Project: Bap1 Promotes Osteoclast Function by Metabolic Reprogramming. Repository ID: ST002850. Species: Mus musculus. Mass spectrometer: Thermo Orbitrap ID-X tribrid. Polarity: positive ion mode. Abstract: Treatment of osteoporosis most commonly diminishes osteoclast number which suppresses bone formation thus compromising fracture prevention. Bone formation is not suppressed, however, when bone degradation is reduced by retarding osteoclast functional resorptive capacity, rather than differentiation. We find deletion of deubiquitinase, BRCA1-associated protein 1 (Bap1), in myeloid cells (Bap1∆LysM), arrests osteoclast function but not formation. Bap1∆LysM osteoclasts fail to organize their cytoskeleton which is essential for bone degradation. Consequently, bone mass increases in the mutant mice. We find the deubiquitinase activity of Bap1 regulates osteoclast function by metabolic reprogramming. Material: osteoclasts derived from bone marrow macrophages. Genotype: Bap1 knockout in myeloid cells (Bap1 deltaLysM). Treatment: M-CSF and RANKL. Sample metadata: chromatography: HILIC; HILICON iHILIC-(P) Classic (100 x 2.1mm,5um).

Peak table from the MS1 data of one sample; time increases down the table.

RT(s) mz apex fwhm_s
380 339.108 7.3e4 7
380 112.051 4.2e4 14
380 365.113 3.5e4 11
380 427.106 3.5e4 9
380 458.080 2.5e4 7
380 348.177 2.1e4 11
380 284.149 1.9e4 7
382 508.109 1.0e5 9
382 76.039 9.9e4 11
382 125.000 8.4e4 13
382 206.055 8.0e4 14
382 400.075 7.4e4 9
382 395.161 6.2e4 13
382 231.097 5.8e4 14
382 185.070 5.3e4 14
382 162.112 4.8e4 13
382 323.145 3.7e4 13
382 247.167 3.1e4 92
382 530.091 2.7e4 9
382 266.123 2.4e4 9
382 471.785 2.1e4 9
382 286.151 2.0e4 7
382 151.087 1.8e4 104
382 222.149 1.3e4 53
382 200.128 6.3e3 16
384 271.104 1.2e5 9
384 118.086 1.2e5 13
384 97.028 9.6e4 11
384 345.106 8.2e4 9
384 86.096 8.1e4 13
384 184.079 7.8e4 13
384 430.086 7.3e4 7
384 176.093 5.7e4 20
384 425.044 5.2e4 11
384 347.025 4.8e4 9
384 649.079 4.2e4 7
384 213.016 2.8e4 9
384 184.083 2.7e4 9
384 101.060 2.4e4 7
384 165.113 2.0e4 106
